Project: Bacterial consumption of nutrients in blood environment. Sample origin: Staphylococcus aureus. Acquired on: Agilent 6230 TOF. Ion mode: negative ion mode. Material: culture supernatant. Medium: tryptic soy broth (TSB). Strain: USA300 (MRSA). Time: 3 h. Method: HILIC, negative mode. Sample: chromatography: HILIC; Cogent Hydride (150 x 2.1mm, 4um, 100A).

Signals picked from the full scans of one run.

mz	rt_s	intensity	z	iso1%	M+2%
543.295	702	4.1e4	1	42	-
546.260	702	3.8e4	-	-	-
375.138	702	2.4e4	-	-	-
654.364	702	2.1e4	1	49	-
1134.651	702	1.9e4	1	64	27
808.398	702	1.8e4	1	56	-
473.266	702	1.7e4	-	-	-
443.129	702	1.4e4	-	-	-
424.207	702	1.4e4	-	-	-
460.228	702	1.1e4	-	-	-
509.244	702	1.1e4	-	-	-
1156.634	702	1.0e4	1	63	-
612.338	702	1.0e4	-	-	-
567.235	702	9.9e3	-	-	-
598.351	702	9.6e3	-	-	-
440.210	702	8.3e3	-	-	-
350.104	702	6.9e3	-	-	-
526.250	703	5.0e4	-	-	-
417.164	703	2.7e4	-	-	-
493.290	703	2.5e4	-	-	-
314.132	703	2.4e4	1	33	-
312.130	703	2.2e4	-	-	-
506.226	703	1.9e4	-	-	-
348.108	703	1.9e4	-	-	-
382.184	703	1.8e4	-	-	-
554.300	703	1.6e4	-	-	-
508.255	703	1.4e4	-	-	-
457.276	703	1.4e4	-	-	-
447.227	703	1.3e4	-	-	-
535.244	703	1.1e4	-	-	-
459.249	703	1.0e4	-	-	-
341.216	703	1.0e4	-	-	-
419.163	703	9.6e3	-	-	-
356.156	703	9.5e3	-	-	-
577.305	703	8.1e3	-	-	-
619.297	703	8.1e3	-	-	-
238.931	703	8.0e3	-	-	-
533.263	703	7.8e3	-	-	-
606.294	703	7.0e3	-	-	-
616.311	703	6.8e3	-	-	-
495.212	703	6.6e3	-	-	-
463.285	704	3.7e4	1	25	-
339.091	704	3.5e4	-	-	-
277.069	704	2.2e4	-	-	-
463.200	704	1.9e4	-	-	-
361.147	704	1.6e4	-	-	-
650.352	704	1.3e4	1	48	-
398.247	704	8.6e3	-	-	-
361.071	704	7.5e3	-	-	-
495.201	704	7.1e3	-	-	-
352.109	705	4.8e4	-	-	-
298.150	705	3.1e4	-	-	-
448.231	705	1.8e4	-	-	-
304.100	705	1.8e4	-	-	-
365.109	705	1.6e4	-	-	-
476.217	705	1.5e4	-	-	-
317.179	705	1.1e4	-	-	-
1159.095	705	1.1e4	1	39	-
388.216	705	1.1e4	-	-	-
552.278	705	7.7e3	-	-	-
248.041	705	6.8e3	-	-	-
1037.991	705	6.8e3	-	-	-
610.309	705	6.5e3	-	-	-
382.120	706	5.1e4	-	-	-
855.493	706	4.0e4	1	46	18
454.232	706	4.0e4	1	30	-
112.039	706	2.9e4	-	-	-
433.276	706	2.2e4	-	-	-
490.244	706	2.2e4	1	40	-
326.147	706	1.8e4	-	-	-
600.320	706	1.6e4	-	-	-
279.128	706	1.5e4	-	-	-
478.238	706	1.3e4	-	-	-
588.329	706	1.2e4	-	-	-
472.236	706	1.1e4	-	-	-
301.113	706	1.1e4	-	-	-
666.296	706	1.1e4	-	-	-
274.093	706	1.0e4	-	-	-
358.204	706	1.0e4	-	-	-
513.299	706	9.9e3	-	-	-
410.197	706	9.3e3	-	-	-
535.249	706	8.4e3	-	-	-
395.197	706	8.4e3	-	-	-
350.180	706	8.1e3	-	-	-
247.056	706	7.6e3	-	-	-
371.185	706	7.1e3	-	-	-
136.988	706	6.8e3	-	-	-
801.366	706	6.4e3	-	-	-
367.154	707	2.7e4	-	-	-
394.185	707	1.5e4	-	-	-
208.932	707	1.3e4	-	-	-
479.273	707	1.0e4	-	-	-
368.115	707	9.5e3	-	-	-
280.961	707	8.9e3	-	-	-
279.068	707	8.9e3	-	-	-
287.169	707	8.3e3	-	-	-
355.152	707	8.1e3	-	-	-
437.184	707	7.3e3	-	-	-
450.232	707	7.2e3	-	-	-
300.116	707	7.1e3	-	-	-
278.964	707	7.0e3	-	-	-
363.036	707	6.7e3	-	-	-
408.201	708	2.8e4	-	-	-
470.226	708	2.6e4	-	-	-
704.309	708	1.7e4	1	39	-
323.147	708	1.4e4	-	-	-
691.378	708	1.3e4	-	-	-
342.139	708	1.1e4	-	-	-
752.385	708	9.0e3	-	-	-
464.203	708	8.6e3	-	-	-
291.092	708	7.0e3	-	-	-
362.121	708	6.8e3	-	-	-
468.214	708	6.2e3	-	-	-
580.203	709	5.0e4	1	24	-
682.326	709	4.9e4	1	40	18
346.124	709	4.0e4	-	-	-
502.190	709	2.4e4	-	-	-
512.218	709	2.4e4	1	31	17
268.053	709	2.0e4	-	-	-
210.967	709	1.8e4	-	-	-
889.463	709	1.5e4	1	51	-
504.189	709	1.2e4	-	-	-
911.444	709	9.6e3	-	-	-
90.135	709	8.9e3	-	-	-
1064.485	709	8.1e3	-	-	-
542.218	709	7.2e3	-	-	-
570.175	709	6.8e3	-	-	-
293.052	710	2.7e4	-	-	-
202.118	710	2.5e4	-	-	-
542.209	710	7.5e3	-	-	-
413.174	710	6.3e3	-	-	-
489.248	710	6.0e3	-	-	-
1042.503	711	1.1e4	1	60	-
771.282	711	7.4e3	-	-	-
716.325	711	7.0e3	2	55	-
282.959	711	6.8e3	-	-	-
494.195	712	2.4e4	-	-	-
360.059	712	2.3e4	-	-	-
370.142	712	2.1e4	1	26	-
531.259	712	2.1e4	-	-	-
339.137	712	2.0e4	-	-	-
383.165	712	1.6e4	1	31	30
424.197	712	1.5e4	1	31	-
749.296	712	1.5e4	1	45	-
438.075	712	1.4e4	-	-	-
701.331	712	1.2e4	-	-	-
428.047	712	1.1e4	-	-	-
506.206	712	9.2e3	-	-	-
306.082	712	8.1e3	-	-	-
850.341	712	6.6e3	-	-	-
370.088	713	4.9e4	1	18	-
294.068	713	3.3e4	-	-	-
316.111	713	1.9e4	-	-	-
304.091	713	1.7e4	-	-	-
354.062	713	1.4e4	-	-	-
355.085	713	1.4e4	-	-	-
549.176	713	1.1e4	-	-	-
362.057	713	8.3e3	-	-	-
629.259	713	8.3e3	1	43	-
627.192	713	7.3e3	-	-	-
399.163	713	7.1e3	-	-	-
240.091	714	1.2e4	-	-	-
378.186	714	8.1e3	-	-	-
325.077	714	6.0e3	-	-	-
144.922	715	4.3e4	1	16	-
134.888	715	3.2e4	1	12	-
369.149	715	1.1e4	-	-	-
407.175	715	6.6e3	-	-	-
228.060	716	1.3e4	-	-	-
335.066	716	6.2e3	-	-	-
396.113	717	1.5e4	-	-	-
520.219	717	1.4e4	1	36	-
239.981	717	6.6e3	-	-	-
134.864	718	4.1e4	-	-	-
246.852	718	1.1e4	-	-	-
309.133	718	9.7e3	-	-	-
176.825	719	4.6e4	-	-	-
173.830	719	2.6e4	-	-	-
180.862	719	2.6e4	1	11	71
178.863	719	2.4e4	-	-	-
248.849	719	1.1e4	-	-	-
250.847	719	7.9e3	-	-	-
148.949	719	7.6e3	-	-	-
184.857	719	6.9e3	-	-	-
138.867	719	6.2e3	-	-	-
778.481	720	1.2e4	1	50	-
388.184	720	1.0e4	-	-	-
175.827	720	9.5e3	-	-	-
301.161	720	6.2e3	-	-	-
174.955	723	3.3e4	-	-	-
760.398	723	2.1e4	-	-	-
126.880	723	9.5e3	-	-	-
173.925	723	7.5e3	-	-	-
232.918	723	6.4e3	-	-	-
136.867	724	1.9e4	-	-	-
238.857	724	1.6e4	-	-	-
240.854	724	1.1e4	-	-	-
187.860	724	7.2e3	-	-	-
242.942	725	1.1e4	-	-	-
190.926	725	7.5e3	-	-	-
402.198	726	3.5e4	1	24	-
858.388	726	1.3e4	1	53	-
551.279	726	1.2e4	-	-	-
868.415	726	7.5e3	1	59	-
166.924	726	6.2e3	-	-	-
800.430	727	2.2e4	1	46	-
519.268	727	1.9e4	-	-	-
541.252	727	1.4e4	1	37	42
647.334	727	9.4e3	1	42	-
520.199	727	8.3e3	-	-	-
452.211	727	7.8e3	-	-	-
394.182	727	7.5e3	-	-	-
622.320	727	7.3e3	-	-	-
521.263	727	7.3e3	-	-	-
597.280	727	6.3e3	-	-	-
721.384	727	6.3e3	1	54	-
520.265	727	6.2e3	-	-	-
510.095	727	6.1e3	-	-	-
384.224	728	4.8e4	1	21	-
420.200	728	2.9e4	1	30	40
442.182	728	9.3e3	1	41	-
995.493	729	1.9e4	1	57	-
836.414	729	1.1e4	1	56	52
761.407	729	1.1e4	-	-	-
748.312	729	9.6e3	-	-	-
302.134	729	6.6e3	-	-	-
523.323	730	4.4e4	1	34	7
559.299	730	2.1e4	1	35	39
164.935	730	1.6e4	-	-	-
498.214	730	1.5e4	-	-	-
606.280	730	9.7e3	1	42	34
637.314	730	8.8e3	1	39	-
591.309	730	8.4e3	1	49	-
849.357	730	7.8e3	-	-	-
215.031	731	1.7e4	-	-	-
581.277	731	1.2e4	1	44	76
297.110	731	6.8e3	-	-	-
237.983	732	5.0e4	1	12	-
259.140	732	1.3e4	-	-	-
502.226	732	7.9e3	-	-	-
295.110	733	1.7e4	-	-	-
349.163	733	9.2e3	-	-	-
251.113	734	1.8e4	-	-	-
112.937	734	1.6e4	-	-	-
365.107	734	9.7e3	-	-	-
287.091	734	8.5e3	-	-	-
598.285	734	7.9e3	-	-	-
491.239	734	7.3e3	1	50	41
360.187	735	2.9e4	1	20	-
537.264	735	8.9e3	-	-	-
1021.624	735	7.3e3	-	-	-
1022.402	735	6.1e3	-	-	-
396.164	736	3.0e4	1	19	35
740.332	736	2.5e4	1	40	15
273.155	736	2.1e4	1	16	-
546.278	736	1.3e4	1	35	-
798.292	736	8.7e3	1	47	43
707.373	736	7.6e3	1	44	-
505.251	736	7.2e3	-	-	-
511.252	736	7.0e3	-	-	-
309.132	737	2.7e4	1	22	34
527.236	737	1.7e4	1	29	37
693.333	737	1.3e4	1	41	-
410.181	737	6.8e3	-	-	-
645.341	737	6.0e3	-	-	-
829.385	738	8.5e3	-	-	-
134.889	739	3.9e4	-	-	-
631.328	739	7.0e3	1	51	-
267.121	740	8.1e3	-	-	-
366.152	740	6.5e3	1	40	-
447.218	741	6.2e3	-	-	-
136.886	742	1.4e4	-	-	-
483.198	742	8.8e3	1	31	-
762.347	742	6.6e3	1	55	-
803.281	742	6.4e3	1	44	48
735.295	743	3.2e4	1	38	42
132.950	743	1.6e4	-	-	-
745.324	743	1.2e4	1	50	-
915.433	743	1.1e4	1	50	25
90.135	743	9.5e3	-	-	-
83.975	743	8.3e3	-	-	-
793.253	743	8.1e3	1	41	74
775.303	743	8.1e3	1	46	-
937.413	743	7.2e3	1	53	-
524.222	743	6.9e3	-	-	-
255.821	744	2.1e4	-	-	-
257.818	744	1.9e4	1	14	40
153.867	744	9.9e3	-	-	-
197.807	745	9.8e3	-	-	-
195.810	745	7.9e3	-	-	-
588.298	745	6.8e3	-	-	-
134.865	746	4.8e4	-	-	-
309.086	746	2.5e4	1	20	37
1080.604	746	1.9e4	1	57	23
387.102	746	1.9e4	1	21	-
136.862	746	1.8e4	-	-	-
155.865	746	7.3e3	-	-	-
1138.564	746	6.6e3	1	60	53
158.845	747	3.6e4	-	-	-
163.895	747	1.3e4	-	-	-
207.836	747	7.9e3	-	-	-
132.867	748	4.4e4	-	-	-
205.838	749	9.3e3	-	-	-
414.993	749	6.8e3	-	-	-
222.901	750	6.2e3	-	-	-
155.011	751	2.7e4	-	-	-
310.150	751	1.8e4	1	23	-
826.405	751	9.0e3	1	54	-
264.144	751	8.7e3	-	-	-
521.248	751	6.7e3	-	-	-
502.244	752	4.3e4	1	29	11
94.924	752	2.4e4	-	-	-
157.009	752	9.5e3	-	-	-
630.345	753	3.1e4	-	-	-
652.327	753	1.3e4	-	-	-
420.200	753	7.0e3	-	-	-
357.039	754	1.5e4	-	-	-
1021.653	754	7.8e3	-	-	-
182.030	754	7.8e3	-	-	-
164.945	755	3.8e4	-	-	-
335.057	755	2.8e4	-	-	-
210.964	755	1.7e4	-	-	-
491.081	755	1.6e4	1	21	-
98.957	755	1.5e4	-	-	-
90.132	755	1.0e4	-	-	-
337.050	755	1.0e4	1	26	-
353.008	755	9.6e3	-	-	-
232.930	755	9.5e3	-	-	-
537.172	755	9.4e3	-	-	-
355.005	755	7.6e3	-	-	-
592.284	755	7.0e3	-	-	-
460.222	756	2.8e4	1	28	-
263.095	756	2.5e4	-	-	-
293.048	756	2.3e4	-	-	-
413.065	756	2.1e4	1	22	42
146.965	756	1.3e4	-	-	-
615.187	756	1.0e4	1	39	-
441.053	756	6.4e3	-	-	-
92.927	757	3.7e4	-	-	-
217.031	757	7.4e3	-	-	-
129.975	758	1.4e4	-	-	-
121.943	758	9.5e3	-	-	-
531.259	758	9.4e3	-	-	-
126.953	758	7.6e3	-	-	-
316.946	758	6.1e3	-	-	-
743.330	760	7.4e3	-	-	-
671.798	761	2.6e4	2	58	-
682.789	761	1.6e4	2	62	-
475.191	761	1.0e4	-	-	-
498.178	761	8.8e3	-	-	-
589.780	761	8.5e3	-	-	-
670.357	761	6.7e3	-	-	-
660.806	762	3.9e4	2	67	-
1179.563	762	9.5e3	-	-	-
600.272	762	7.7e3	-	-	-
693.779	762	7.6e3	2	75	-
499.173	762	6.2e3	-	-	-
291.119	764	4.3e4	1	22	-
444.209	764	2.2e4	1	31	-
799.376	764	1.1e4	1	48	-
515.318	765	5.3e4	1	34	-
520.254	765	5.0e4	-	-	-
801.409	765	4.9e4	1	43	-
629.361	765	4.3e4	-	-	-
823.391	765	2.5e4	-	-	-
892.397	765	2.3e4	-	-	-
674.324	765	1.9e4	-	-	-
581.304	765	1.4e4	1	43	24
742.444	765	1.3e4	-	-	-
542.240	765	1.1e4	-	-	-
345.152	765	1.1e4	-	-	-
783.382	765	9.1e3	1	42	-
845.375	765	8.8e3	-	-	-
418.132	766	2.3e4	-	-	-
586.392	766	2.1e4	-	-	-
350.143	766	1.3e4	-	-	-
340.115	766	1.2e4	-	-	-
537.300	766	1.0e4	-	-	-
557.293	766	9.8e3	-	-	-
884.450	766	7.4e3	-	-	-
381.223	767	2.9e4	-	-	-
473.307	767	2.5e4	-	-	-
374.068	767	2.3e4	-	-	-
422.251	767	1.7e4	-	-	-
204.969	767	1.7e4	-	-	-
383.204	767	1.6e4	-	-	-
417.200	767	1.6e4	-	-	-
511.277	767	1.4e4	-	-	-
1158.093	767	1.4e4	1	36	27
435.244	767	1.3e4	-	-	-
525.277	767	1.2e4	-	-	-
375.064	767	1.1e4	-	-	-
639.295	767	8.6e3	-	-	-
424.248	767	6.7e3	-	-	-
1035.803	767	6.1e3	-	-	-
431.217	768	4.8e4	1	25	32
410.216	768	4.4e4	1	24	14
309.168	768	2.7e4	-	-	-
273.191	768	2.1e4	-	-	-
475.287	768	2.0e4	-	-	-
